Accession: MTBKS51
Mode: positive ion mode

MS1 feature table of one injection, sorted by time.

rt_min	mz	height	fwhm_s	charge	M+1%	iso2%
14.52	377.317	4.0e1	7	-	-	-
14.52	519.445	3.6e1	5	-	-	-
14.52	245.877	3.1e1	10	-	-	-
14.52	716.538	3.1e1	6	-	-	-
14.53	542.428	4.8e1	9	-	-	-
14.53	426.403	3.7e1	4	-	-	-
14.53	538.522	3.3e1	4	-	-	-
14.53	536.494	3.1e1	6	-	-	-
14.54	424.359	5.4e1	7	-	-	-
14.54	463.390	4.1e1	3	-	-	-
14.54	506.452	3.8e1	8	-	-	-
14.54	474.392	3.4e1	5	-	-	-
14.54	465.403	5.6e1	3	-	-	-
14.54	453.403	4.9e1	14	-	-	-
14.54	538.509	3.5e1	5	-	-	-
14.54	441.410	3.4e1	3	-	-	-
14.54	590.546	3.1e1	3	-	-	-
14.54	501.394	3.0e1	5	-	-	-
14.55	459.349	4.4e1	4	-	-	-
14.55	494.457	4.1e1	5	-	-	-
14.55	399.308	3.7e1	4	-	-	-
14.55	425.360	3.1e1	8	-	-	-
14.55	541.426	2.9e1	4	-	-	-
14.56	475.395	7.2e1	27	-	-	-
14.56	512.410	5.5e1	5	-	-	-
14.56	367.187	4.1e1	3	-	-	-
14.56	550.515	3.6e1	7	-	-	-
14.56	510.423	3.2e1	5	-	-	-
14.56	455.423	3.1e1	7	-	-	-
14.57	479.430	4.1e1	10	-	-	-
14.57	394.336	3.7e1	5	-	-	-
14.57	461.374	3.1e1	19	-	-	-
14.58	522.475	4.1e1	4	-	-	-
14.58	576.524	3.7e1	8	-	-	-
14.58	407.329	3.5e1	15	-	-	-
14.58	541.447	3.1e1	5	-	-	-
14.58	547.483	3.0e1	5	-	-	-
14.59	182.957	9.6e1	24	-	-	-
14.59	528.414	9.3e1	5	-	-	-
14.59	186.974	6.6e1	4	-	-	-
14.59	421.343	5.7e1	28	-	-	-
14.59	556.433	5.4e1	9	-	-	-
14.59	144.981	4.2e1	6	-	-	-
14.59	517.433	4.1e1	9	-	-	-
14.59	451.389	3.9e1	6	-	-	-
14.59	145.953	3.7e1	13	-	-	-
14.59	357.251	3.4e1	5	-	-	-
14.59	622.609	3.5e1	4	-	-	-
14.59	521.465	3.2e1	5	-	-	-
14.59	190.976	3.0e1	25	-	-	-
14.59	448.369	3.0e1	7	-	-	-
14.60	438.383	8.8e1	13	-	-	-
14.60	512.414	5.9e1	4	-	-	-
14.60	379.300	5.1e1	9	-	-	-
14.60	439.389	4.6e1	7	-	-	-
14.60	584.476	4.5e1	5	-	-	-
14.60	531.452	4.3e1	2	-	-	-
14.60	659.506	4.1e1	13	-	-	-
14.60	449.365	3.8e1	4	-	-	-
14.60	518.450	3.7e1	10	-	-	-
14.61	615.490	5.1e1	11	-	-	-
14.61	504.435	4.7e1	8	-	-	-
14.61	533.472	3.7e1	3	-	-	-
14.62	464.409	6.7e1	10	-	-	-
14.62	380.320	3.8e1	16	-	-	-
14.62	604.542	3.6e1	7	-	-	-
14.62	580.576	3.4e1	7	-	-	-
14.62	514.420	3.3e1	7	-	-	-
14.62	557.451	3.1e1	13	-	-	-
14.63	571.454	6.6e1	19	-	-	-
14.63	498.402	6.2e1	4	-	-	-
14.63	556.441	5.1e1	4	-	-	-
14.63	499.386	4.7e1	5	-	-	-
14.64	450.393	6.0e1	13	-	-	-
14.64	461.366	4.2e1	4	-	-	-
14.64	584.458	3.7e1	5	-	-	-
14.64	245.880	3.7e1	9	-	-	-
14.64	499.393	3.7e1	7	-	-	-
14.64	462.392	3.6e1	9	-	-	-
14.65	480.439	6.6e1	5	-	-	-
14.65	468.442	5.6e1	7	-	-	-
14.65	508.459	4.3e1	9	-	-	-
14.65	502.422	4.3e1	8	-	-	-
14.65	426.389	3.3e1	8	-	-	-
14.65	646.583	3.0e1	4	-	-	-
14.65	618.574	3.0e1	7	-	-	-
14.65	577.530	2.8e1	4	-	-	-
14.65	475.401	9.0e1	9	-	-	-
14.65	487.369	5.1e1	3	-	-	-
14.65	473.371	5.1e1	8	-	-	-
14.65	409.348	4.3e1	30	-	-	-
14.65	495.449	3.7e1	12	-	-	-
14.65	575.414	2.9e1	8	-	-	-
14.66	550.527	5.1e1	7	-	-	-
14.66	578.549	4.8e1	9	-	-	-
14.66	428.398	4.1e1	6	-	-	-
14.66	594.586	4.1e1	5	-	-	-
14.66	488.400	3.6e1	5	-	-	-
14.66	618.590	2.9e1	4	-	-	-
14.67	482.401	8.0e1	4	-	-	-
14.67	490.425	6.8e1	12	-	-	-
14.67	702.522	6.7e1	5	-	-	-
14.67	531.448	5.6e1	3	-	-	-
14.67	401.281	3.9e1	15	-	-	-
14.67	585.480	3.7e1	6	-	-	-
14.67	638.304	3.6e1	2	-	-	-
14.68	476.406	7.0e1	8	-	-	-
14.68	520.465	4.6e1	13	-	-	-
14.68	379.294	3.6e1	3	-	-	-
14.68	428.410	3.5e1	6	-	-	-
14.69	419.335	6.1e1	13	-	-	-
14.69	548.491	5.6e1	12	-	-	-
14.69	396.325	5.3e1	7	-	-	-
14.69	284.905	4.8e1	13	-	-	-
14.69	453.409	4.7e1	8	-	-	-
14.69	442.427	3.3e1	11	-	-	-
14.69	596.596	3.0e1	12	-	-	-
14.69	139.923	2.9e1	15	-	-	-
14.70	492.442	7.0e1	18	-	-	-
14.70	464.415	6.4e1	5	-	-	-
14.70	477.408	4.7e1	4	-	-	-
14.70	469.320	4.4e1	5	-	-	-
14.70	447.351	4.3e1	4	-	-	-
14.70	485.373	4.1e1	3	-	-	-
14.70	454.398	1.0e2	5	-	-	-
14.70	637.291	6.7e1	5	-	-	-
14.70	540.446	6.3e1	5	-	-	-
14.70	489.393	5.4e1	3	-	-	-
14.70	427.375	5.2e1	12	-	-	-
14.70	463.391	5.1e1	8	-	-	-
14.70	411.354	4.3e1	11	-	-	-
14.71	256.258	1.3e2	14	1	27	-
14.71	498.399	6.7e1	4	-	-	-
14.71	637.300	6.5e1	7	-	-	-
14.71	527.419	5.5e1	5	-	-	-
14.71	491.425	5.0e1	25	-	-	-
14.71	503.423	4.7e1	8	-	-	-
14.71	521.473	4.6e1	6	-	-	-
14.71	672.511	4.5e1	8	-	-	-
14.71	461.374	4.3e1	7	-	-	-
14.71	409.352	4.1e1	5	-	-	-
14.71	576.526	3.9e1	4	-	-	-
14.72	492.445	6.3e1	4	-	-	-
14.72	366.315	5.1e1	4	-	-	-
14.72	578.558	4.3e1	5	-	-	-
14.72	407.323	3.8e1	9	-	-	-
14.72	659.495	3.8e1	5	-	-	-
14.72	574.511	3.8e1	8	-	-	-
14.72	594.573	3.7e1	4	-	-	-
14.72	456.441	3.2e1	5	-	-	-
14.73	512.405	5.9e1	8	-	-	-
14.73	522.475	5.6e1	5	-	-	-
14.73	562.513	4.0e1	3	-	-	-
14.73	588.527	2.9e1	4	-	-	-
14.74	464.404	8.1e1	4	-	-	-
14.74	451.385	5.4e1	4	-	-	-
14.74	510.484	3.9e1	4	-	-	-
14.75	433.345	4.1e1	4	-	-	-
14.75	606.571	3.9e1	8	-	-	-
14.75	434.356	3.6e1	5	-	-	-
14.75	541.441	3.4e1	5	-	-	-
14.75	593.551	2.8e1	5	-	-	-
14.76	517.423	5.3e1	7	-	-	-
14.76	531.453	4.9e1	4	-	-	-
14.76	379.303	4.4e1	8	-	-	-
14.76	535.481	4.3e1	5	-	-	-
14.76	507.441	4.3e1	4	-	-	-
14.76	245.873	3.3e1	8	-	-	-
14.76	460.375	2.9e1	5	-	-	-
14.76	478.418	7.8e1	4	-	-	-
14.76	410.345	7.5e1	46	-	-	-
14.76	465.402	7.2e1	10	-	-	-
14.76	335.269	5.4e1	5	-	-	-
14.76	560.495	4.8e1	7	-	-	-
14.76	153.951	4.4e1	21	-	-	-
14.76	533.461	3.5e1	4	-	-	-
14.76	558.480	3.4e1	7	-	-	-
14.76	415.293	3.4e1	6	-	-	-
14.76	286.900	3.2e1	11	-	-	-
14.76	716.544	3.2e1	5	-	-	-
14.77	517.433	4.9e1	4	-	-	-
14.77	590.552	4.6e1	3	-	-	-
14.77	144.978	3.9e1	5	-	-	-
14.77	703.534	2.9e1	4	-	-	-
14.77	509.386	2.9e1	4	-	-	-
14.78	576.533	5.4e1	3	-	-	-
14.78	604.559	4.7e1	3	-	-	-
14.78	606.582	4.3e1	6	-	-	-
14.78	524.500	3.9e1	4	-	-	-
14.78	139.923	3.0e1	9	-	-	-
14.79	520.470	5.6e1	6	-	-	-
14.79	453.403	5.4e1	8	-	-	-
14.79	454.434	5.1e1	4	-	-	-
14.79	534.480	5.1e1	2	-	-	-
14.79	145.953	3.6e1	4	-	-	-
14.79	393.310	2.9e1	15	-	-	-
14.79	371.273	2.9e1	4	-	-	-
14.80	658.492	8.3e1	5	-	-	-
14.80	562.520	5.4e1	6	-	-	-
14.80	564.524	4.9e1	14	-	-	-
